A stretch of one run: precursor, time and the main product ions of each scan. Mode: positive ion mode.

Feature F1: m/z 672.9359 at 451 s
ProductMz,Abundance
89.059,0.10
133.086,0.15
177.112,0.17
190.120,0.06
199.089,0.05
221.137,0.09
232.132,0.06
283.174,0.07
289.164,0.05
311.297,0.17
312.299,0.10
333.188,0.12
335.207,0.06
377.214,0.15
425.381,0.05
437.233,0.05
444.291,0.05
672.934,1.00

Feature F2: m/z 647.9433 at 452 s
ProductMz,Abundance
87.042,0.17
89.060,0.42
90.064,0.14
133.086,1.00
177.112,0.75
184.075,0.24
221.141,0.18
283.177,0.21
309.194,0.16
333.189,0.29
377.216,0.54
378.217,0.17
421.240,0.25
441.321,0.17
471.325,0.23
645.392,0.23
645.447,0.18
646.431,0.14

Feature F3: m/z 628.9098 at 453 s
ProductMz,Abundance
89.061,0.11
133.087,0.08
177.112,0.12
221.141,0.05
227.132,0.04
283.174,0.04
301.210,0.04
311.295,0.05
331.171,0.04
333.188,0.04
375.203,0.04
377.213,0.12
391.197,0.04
419.229,0.04
421.237,0.05
441.354,0.04
627.321,0.04
628.910,1.00

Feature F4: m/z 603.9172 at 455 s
ProductMz,Abundance
89.061,0.46
107.086,0.25
117.090,0.23
125.137,0.23
133.085,1.00
177.092,0.36
177.114,0.43
195.096,0.21
199.092,0.23
221.138,0.35
239.144,0.28
283.175,0.26
334.191,0.34
335.195,0.23
377.212,0.22
421.243,0.25
569.325,0.24
602.404,0.30

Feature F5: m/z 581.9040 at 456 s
ProductMz,Abundance
89.059,0.58
133.087,1.00
166.091,0.24
177.111,0.99
221.137,0.24
225.107,0.31
231.125,0.24
243.120,0.26
268.125,0.25
301.208,0.50
311.294,0.54
312.297,0.32
377.223,0.48
385.255,0.27
415.274,0.26
485.333,0.26
499.353,0.26
579.382,0.33

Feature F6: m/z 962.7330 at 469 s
ProductMz,Abundance
115.077,0.06
115.112,0.56
117.091,0.33
118.097,0.06
173.154,1.00
174.159,0.13
175.133,0.10
231.195,0.32
232.199,0.10
233.175,0.12
289.238,0.07
347.280,0.06
405.320,0.08
449.321,0.06
549.381,0.11
550.370,0.07
959.642,0.10
962.731,0.52

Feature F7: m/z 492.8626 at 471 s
ProductMz,Abundance
89.059,0.55
97.001,0.55
133.072,0.55
150.138,0.53
155.108,1.00
163.112,0.55
173.152,0.70
181.081,0.97
191.190,0.58
235.176,0.55
313.193,0.53
363.171,0.69
369.263,0.69
371.246,0.77
377.216,0.58
429.279,0.56
486.340,0.62
490.355,0.83

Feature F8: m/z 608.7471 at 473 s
ProductMz,Abundance
87.043,0.21
89.059,0.59
133.086,1.00
144.077,0.16
166.091,0.21
177.113,0.84
188.104,0.18
283.175,0.27
289.160,0.15
327.199,0.17
333.189,0.28
375.200,0.24
377.215,0.58
419.221,0.16
421.240,0.25
455.334,0.16
457.317,0.16
529.370,0.23

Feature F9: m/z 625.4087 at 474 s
ProductMz,Abundance
89.059,0.06
133.089,0.06
177.113,0.09
283.173,0.06
331.956,0.05
333.186,0.05
349.966,0.05
377.213,0.06
413.980,0.04
455.991,0.05
475.993,0.05
477.988,0.14
540.003,0.17
541.012,0.12
558.016,0.06
613.346,0.07
622.029,1.00
623.030,0.40

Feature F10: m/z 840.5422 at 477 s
ProductMz,Abundance
89.057,0.04
133.086,0.09
166.093,0.03
177.112,0.09
188.102,0.05
283.175,0.04
377.217,0.06
421.235,0.05
423.304,0.06
437.320,0.08
437.358,0.04
438.328,0.04
485.349,0.04
513.370,0.03
837.577,0.04
838.063,0.04
838.564,0.08
840.542,1.00

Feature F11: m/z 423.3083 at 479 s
ProductMz,Abundance
81.069,0.06
109.099,0.06
155.148,0.10
161.137,0.06
171.116,0.08
173.158,0.10
183.110,0.06
202.122,0.05
206.208,0.05
229.179,0.26
229.216,0.06
231.187,0.05
232.189,0.06
251.169,0.10
276.152,0.05
284.336,0.06
341.286,0.06
423.305,1.00

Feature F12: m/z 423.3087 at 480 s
ProductMz,Abundance
81.071,0.39
119.084,0.40
122.073,0.37
131.049,0.47
134.104,0.32
137.069,0.40
145.125,0.49
159.118,0.33
183.123,0.41
207.218,0.40
211.115,0.48
221.047,0.40
229.182,1.00
230.179,0.88
269.230,0.40
277.184,0.27
345.318,0.33

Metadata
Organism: Homo sapiens
Mass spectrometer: maXis
Study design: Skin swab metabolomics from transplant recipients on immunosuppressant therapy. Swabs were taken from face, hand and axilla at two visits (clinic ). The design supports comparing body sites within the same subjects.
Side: Left
Clinical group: transplant recipients, chronic illness
Material: face skin swab
Treatment: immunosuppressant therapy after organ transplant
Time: lab visit
Method: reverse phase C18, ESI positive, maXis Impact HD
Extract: methanol 100%
Project: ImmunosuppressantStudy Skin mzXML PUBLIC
